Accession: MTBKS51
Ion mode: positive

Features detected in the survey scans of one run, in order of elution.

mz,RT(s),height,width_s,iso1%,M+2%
639.262,808,3.3e1,6,-,-
410.350,809,6.6e1,7,-,-
639.273,809,3.7e1,7,-,-
329.158,809,3.6e1,7,-,-
401.278,809,3.0e1,9,-,-
141.979,809,5.4e1,6,-,-
526.421,809,4.7e1,23,-,-
528.409,810,6.2e1,4,-,-
702.526,810,4.2e1,3,-,-
512.398,811,3.5e1,4,-,-
440.355,811,5.9e1,10,-,-
184.983,812,9.4e1,45,-,-
396.338,812,4.8e1,9,-,-
498.398,812,3.2e1,6,-,-
153.952,813,3.9e1,4,-,-
186.977,814,7.0e1,9,-,-
484.380,814,6.8e1,12,-,-
113.014,815,4.5e1,33,-,-
454.366,815,4.1e1,5,-,-
422.371,815,3.8e1,10,-,-
243.885,816,3.1e1,8,-,-
223.985,816,5.0e1,9,-,-
141.958,816,3.8e1,6,-,-
436.381,818,3.5e1,6,-,-
468.384,818,4.1e1,6,-,-
498.399,818,3.8e1,4,-,-
440.358,819,5.4e1,4,-,-
403.227,820,6.6e1,16,-,-
790.588,820,5.9e1,7,-,-
412.383,820,3.3e1,4,-,-
425.209,820,3.8e1,5,-,-
498.385,820,3.4e1,4,-,-
639.274,821,4.6e1,11,-,-
158.003,822,4.2e1,4,-,-
452.401,822,3.2e1,7,-,-
396.340,822,4.0e1,9,-,-
791.588,822,3.3e1,8,-,-
424.368,823,7.3e1,11,-,-
790.573,823,6.3e1,14,-,-
423.341,823,3.5e1,8,-,-
182.962,823,8.1e1,4,-,-
528.402,824,5.3e1,20,-,-
436.388,824,4.2e1,7,-,-
408.355,824,3.9e1,12,-,-
498.390,825,3.5e1,3,-,-
158.000,826,3.7e1,10,-,-
448.380,826,3.2e1,6,-,-
702.533,827,9.0e1,10,-,-
182.959,827,8.2e1,15,-,-
484.376,827,7.2e1,8,-,-
454.376,827,4.5e1,7,-,-
335.274,827,3.5e1,4,-,-
145.955,827,3.3e1,9,-,-
878.631,827,3.7e1,18,56,-
440.357,828,7.4e1,5,-,-
141.983,828,6.2e1,19,-,-
556.433,828,4.1e1,27,-,-
496.408,828,3.1e1,12,-,-
703.529,829,4.7e1,14,-,-
186.974,829,7.3e1,5,-,-
600.459,829,3.3e1,20,-,-
410.346,830,6.8e1,4,-,-
790.584,830,7.6e1,21,-,-
834.611,830,5.2e1,8,-,-
572.439,830,4.2e1,12,-,-
182.962,832,8.0e1,4,-,-
528.411,832,6.0e1,7,-,-
156.990,832,3.2e1,18,-,-
151.950,832,4.8e1,33,-,-
436.387,832,4.0e1,8,-,-
498.390,832,3.9e1,6,-,-
615.480,833,3.9e1,11,-,-
115.962,833,3.7e1,4,-,-
482.401,834,6.4e1,14,-,-
659.509,834,5.0e1,14,-,-
571.457,834,3.6e1,6,-,-
165.984,834,3.2e1,12,-,-
440.351,835,5.5e1,14,-,-
401.277,835,3.2e1,5,-,-
186.977,835,6.0e1,15,-,-
512.409,835,4.9e1,20,-,-
464.420,835,3.4e1,9,-,-
448.378,836,3.5e1,4,-,-
600.463,837,3.1e1,10,-,-
184.985,838,1.3e2,5,-,-
484.374,838,7.4e1,7,-,-
396.335,838,4.9e1,18,-,-
462.395,838,3.9e1,3,-,-
616.459,838,3.8e1,5,-,-
102.127,838,3.3e1,43,-,-
834.611,838,3.7e1,3,-,-
340.354,838,3.0e1,7,-,-
528.402,839,6.4e1,7,-,-
527.428,839,4.0e1,9,-,-
436.379,839,3.8e1,7,-,-
496.410,840,5.3e1,6,-,-
340.349,840,4.3e1,8,-,-
487.360,840,3.5e1,4,-,-
716.538,840,3.4e1,8,-,-
747.559,840,4.9e1,5,-,-
394.344,840,3.8e1,10,-,-
703.532,841,5.6e1,20,-,-
572.441,841,4.7e1,6,-,-
243.885,841,4.1e1,4,-,-
659.500,841,6.4e1,7,-,-
572.431,841,4.5e1,14,40,-
443.321,841,3.2e1,6,-,-
165.988,842,3.5e1,7,-,-
422.362,842,3.5e1,12,-,-
614.477,842,1.4e2,54,-,-
702.528,842,1.1e2,28,-,-
476.417,842,3.0e1,10,-,-
140.994,843,5.6e1,38,-,-
153.953,843,4.4e1,7,-,-
149.021,843,3.8e1,44,-,-
482.404,843,9.8e1,8,-,-
465.386,843,4.4e1,12,-,-
115.963,843,4.1e1,14,-,-
394.337,843,3.4e1,4,-,-
448.385,843,3.4e1,4,-,-
445.319,843,3.1e1,5,-,-
158.961,843,3.1e1,3,-,-
450.402,844,5.2e1,10,-,-
380.318,844,3.4e1,6,-,-
496.416,844,4.9e1,9,44,-
571.448,844,4.7e1,12,-,-
660.492,844,3.2e1,11,-,-
672.502,844,3.1e1,6,-,-
377.324,844,3.0e1,5,-,-
421.344,845,4.3e1,10,-,-
401.280,845,3.0e1,4,-,-
658.502,845,1.3e2,60,-,-
746.554,845,9.4e1,27,-,-
498.397,845,4.5e1,12,-,-
834.615,845,4.3e1,9,-,-
439.389,845,3.7e1,15,-,-
379.294,845,3.1e1,4,-,-
340.353,846,4.8e1,18,-,-
165.986,846,3.6e1,24,-,-
476.405,846,3.4e1,3,-,-
158.000,846,3.3e1,12,-,-
529.424,846,3.9e1,4,-,-
451.393,846,3.7e1,4,-,-
445.310,846,3.2e1,3,-,-
542.428,846,3.2e1,6,-,-
408.355,847,4.5e1,6,-,-
747.556,847,3.6e1,4,-,-
379.302,847,3.1e1,4,-,-
570.450,847,1.3e2,67,-,-
483.415,847,4.1e1,4,-,-
512.406,847,4.1e1,6,-,-
484.375,848,8.0e1,7,-,-
366.318,848,5.0e1,4,-,-
760.561,848,3.5e1,6,-,-
526.423,849,1.3e2,52,34,-
482.397,849,9.8e1,8,-,-
443.325,849,4.6e1,8,-,-
575.405,849,3.9e1,8,-,-
142.990,849,3.5e1,11,-,-
401.285,849,3.2e1,5,39,-
115.963,850,4.7e1,6,-,-
476.422,850,3.7e1,4,-,-
475.405,850,3.4e1,12,-,-
616.463,850,4.3e1,5,-,-
424.366,851,6.1e1,16,-,-
153.950,851,4.8e1,53,-,-
498.395,851,3.9e1,5,-,-
186.978,851,6.9e1,18,-,-
483.402,851,3.8e1,4,-,-
702.529,852,9.7e1,38,-,-
356.384,852,5.4e1,7,34,-
615.479,852,5.2e1,26,-,-
462.396,852,3.9e1,9,-,-
497.413,852,3.0e1,4,-,-
464.414,853,4.4e1,15,-,-
747.561,853,3.7e1,3,-,-
156.990,853,3.1e1,18,-,-
408.359,853,5.6e1,11,-,-
396.330,853,3.5e1,6,-,-
572.437,854,5.3e1,3,-,-
422.367,854,4.5e1,6,-,-
380.323,854,3.4e1,5,-,-
556.422,854,3.2e1,5,-,-
438.385,854,1.1e2,30,-,-
440.350,854,7.2e1,10,-,-
496.412,854,6.2e1,6,-,-
476.418,855,4.3e1,11,-,-
482.397,856,9.7e1,5,-,-
450.400,856,4.5e1,4,-,-
436.384,856,4.3e1,15,-,-
439.383,856,4.3e1,5,-,-
443.332,856,4.2e1,6,-,-
662.214,856,4.1e1,7,-,-
448.387,856,3.0e1,5,-,-
661.221,856,9.6e1,13,-,-
141.982,856,7.3e1,25,-,-
484.378,856,7.2e1,6,-,-
512.410,856,5.0e1,5,-,-
464.423,856,4.8e1,4,-,-
451.397,856,4.0e1,11,-,-
584.470,856,3.9e1,18,-,-
703.537,857,4.0e1,5,-,-
619.426,857,3.2e1,12,-,-
616.470,857,3.6e1,10,-,-
480.439,857,3.0e1,3,-,-
672.518,858,3.1e1,5,-,-
529.434,858,5.2e1,5,-,-
112.514,858,4.9e1,3,-,-
396.325,858,3.9e1,4,-,-
571.451,859,4.8e1,3,-,-
426.401,859,3.3e1,15,-,-
379.300,859,3.3e1,13,-,-
475.390,859,3.1e1,3,-,-
223.985,860,5.8e1,21,-,-
542.429,860,4.5e1,3,-,-
615.489,860,5.4e1,7,-,-
628.490,860,4.3e1,23,-,-
356.381,860,3.2e1,5,-,-
380.326,860,3.2e1,5,-,-
142.988,861,3.4e1,7,-,-
421.348,862,5.4e1,20,-,-
512.408,862,5.2e1,5,-,-
540.437,862,4.6e1,25,-,-
615.476,863,5.1e1,8,-,-
487.374,863,4.5e1,2,-,-
584.462,864,3.7e1,11,-,-
440.357,864,6.9e1,8,-,-
142.990,864,3.0e1,6,-,-
529.425,865,4.3e1,11,-,-
453.407,865,4.1e1,18,-,-
485.374,865,3.0e1,5,-,-
396.332,866,4.4e1,6,-,-
422.362,866,3.8e1,10,-,-
377.319,866,3.7e1,10,-,-
419.342,866,3.1e1,7,-,-
409.349,866,3.0e1,4,-,-
421.341,867,4.0e1,4,-,-
790.590,867,3.7e1,5,-,-
144.980,867,3.1e1,20,-,-
428.407,867,3.1e1,4,-,-
466.421,867,6.0e1,13,-,-
450.398,868,4.6e1,5,-,-
482.402,868,1.0e2,12,-,-
528.407,868,8.7e1,38,-,-
496.411,868,5.7e1,4,-,-
394.342,868,3.3e1,10,-,-
141.983,869,7.0e1,9,-,-
790.577,869,3.3e1,5,-,-
527.427,869,5.0e1,18,-,-
506.453,869,3.4e1,7,-,-
478.433,870,5.5e1,12,-,-
408.356,871,6.4e1,6,-,-
113.014,871,5.2e1,50,-,-
659.501,871,4.2e1,6,-,-
445.321,871,3.8e1,9,-,-
496.425,871,6.6e1,8,-,-
476.417,871,5.4e1,3,-,-
427.373,871,5.2e1,4,-,-
439.392,871,4.1e1,5,-,-
438.379,872,9.3e1,8,-,-
149.952,872,7.2e1,50,-,-
615.474,872,4.2e1,8,-,-
586.450,872,3.6e1,5,-,-
440.347,872,6.5e1,3,-,-
149.021,872,4.6e1,44,-,-
396.335,872,4.1e1,4,-,-
498.391,873,5.8e1,9,-,-
453.403,873,4.5e1,8,-,-
110.016,873,3.0e1,50,-,-
424.370,873,7.0e1,13,-,-
335.269,873,5.5e1,12,-,-
408.361,873,5.4e1,13,-,-
401.284,873,4.1e1,6,-,-
488.417,873,3.3e1,5,-,-
142.991,873,3.2e1,5,-,-
366.316,874,5.5e1,10,-,-
480.442,874,5.4e1,13,-,-
475.399,874,5.3e1,15,-,-
542.424,874,4.8e1,16,-,-
284.906,874,4.3e1,7,-,-
512.402,874,4.2e1,5,-,-
436.375,874,3.5e1,5,-,-
513.409,874,3.2e1,4,-,-
540.446,874,5.3e1,4,-,-
462.399,874,3.9e1,7,-,-
454.367,875,6.4e1,3,-,-
540.437,875,3.9e1,6,-,-
367.187,875,3.5e1,4,-,-
422.368,875,3.5e1,6,-,-
616.468,875,3.1e1,4,-,-
703.538,875,3.0e1,4,-,-
484.379,875,8.6e1,13,-,-
243.882,875,6.0e1,30,-,-
508.472,875,3.3e1,6,-,-
571.455,876,5.1e1,17,-,-
534.483,876,3.2e1,3,-,-
412.382,876,2.9e1,12,-,-
518.456,877,4.2e1,5,-,-
380.317,877,3.5e1,7,-,-
367.181,877,3.2e1,4,-,-
410.341,877,7.4e1,4,-,-
419.330,878,3.8e1,5,-,-
144.982,878,3.2e1,3,-,-
455.429,878,3.0e1,5,-,-
512.412,878,5.9e1,11,-,-
498.393,878,5.1e1,5,-,-
507.454,878,3.0e1,15,-,-
571.463,879,4.9e1,4,-,-
485.381,879,3.9e1,10,-,-
516.437,879,3.1e1,3,-,-
674.459,879,3.0e1,3,-,-
424.362,879,6.6e1,17,40,-
423.335,879,4.5e1,3,-,-
509.472,879,3.4e1,4,-,-
475.398,880,6.2e1,8,-,-
421.341,880,5.1e1,3,-,-
379.298,880,4.1e1,9,-,-
411.345,880,3.5e1,6,-,-
436.380,880,3.5e1,4,-,-
482.401,880,8.6e1,5,-,-
426.400,880,3.4e1,13,-,-
659.512,880,3.4e1,9,-,-
469.305,880,3.3e1,3,-,-
490.429,881,4.6e1,4,-,-
443.331,881,4.3e1,7,-,-
440.420,881,3.8e1,5,-,-
477.417,881,3.5e1,6,-,-
468.444,882,5.8e1,6,-,-
478.424,882,7.8e1,8,-,-
223.985,882,7.5e1,41,-,-
492.443,882,6.7e1,9,-,-
504.444,882,6.0e1,10,-,-
615.491,882,4.3e1,5,-,-
505.448,882,3.8e1,12,-,-
493.445,882,3.7e1,7,-,-
419.340,882,3.2e1,5,-,-
533.466,882,3.1e1,4,-,-
481.434,883,4.2e1,5,-,-
535.483,883,3.1e1,8,-,-
529.445,883,7.6e1,3,-,-
480.448,883,7.1e1,10,-,-
572.439,883,6.9e1,16,-,-
637.301,883,4.6e1,7,-,-
380.327,883,4.5e1,11,-,-
462.401,883,4.0e1,11,-,-
142.988,883,3.5e1,9,-,-
448.373,883,3.3e1,3,-,-
540.446,884,5.9e1,5,-,-
113.013,884,5.6e1,8,-,-
790.589,884,3.7e1,6,-,-
528.411,884,9.8e1,9,-,-
479.425,884,4.3e1,4,-,-
502.426,884,4.2e1,15,-,-
450.401,884,4.1e1,8,-,-
453.403,884,3.7e1,5,-,-
517.429,884,3.4e1,5,-,-
628.486,884,3.0e1,5,-,-
487.367,885,4.1e1,6,-,-
409.352,885,3.4e1,4,-,-
256.260,885,1.1e2,11,-,-
465.398,885,5.8e1,6,-,-
182.962,886,9.8e1,15,-,-
445.320,886,5.8e1,7,-,-
335.274,886,5.7e1,6,-,-
102.127,886,5.6e1,30,-,-
504.449,886,5.3e1,3,-,-
659.510,886,4.2e1,4,-,-
532.463,886,4.1e1,4,-,-
379.298,886,4.0e1,9,-,-
153.950,886,3.7e1,23,-,-
790.572,886,3.1e1,2,-,-
509.472,886,3.1e1,6,-,-
438.384,886,8.3e1,31,-,-
494.453,886,5.1e1,3,-,-
524.513,886,3.9e1,7,-,-
451.385,886,3.6e1,3,-,-
470.453,886,3.2e1,5,-,-
555.435,886,3.2e1,8,-,-
526.429,887,9.2e1,5,-,-
614.481,887,9.2e1,9,-,-
284.903,887,5.8e1,5,-,-
491.424,887,4.9e1,8,-,-
703.519,887,4.3e1,6,-,-
508.479,887,4.3e1,4,-,-
571.453,887,4.1e1,7,-,-
534.491,887,3.7e1,5,-,-
245.874,887,3.5e1,3,-,-
410.348,888,7.0e1,6,-,-
464.408,888,5.8e1,3,-,-
552.523,888,3.9e1,4,-,-
270.272,888,8.2e1,5,-,-
421.345,888,5.6e1,10,-,-
531.465,888,3.2e1,4,-,-
594.585,888,3.1e1,3,-,-
436.378,888,3.0e1,4,-,-
440.351,889,7.4e1,7,-,-
542.435,889,5.8e1,8,-,-
564.536,889,3.7e1,7,-,-
380.319,889,3.7e1,7,-,-
659.523,889,3.6e1,4,-,-
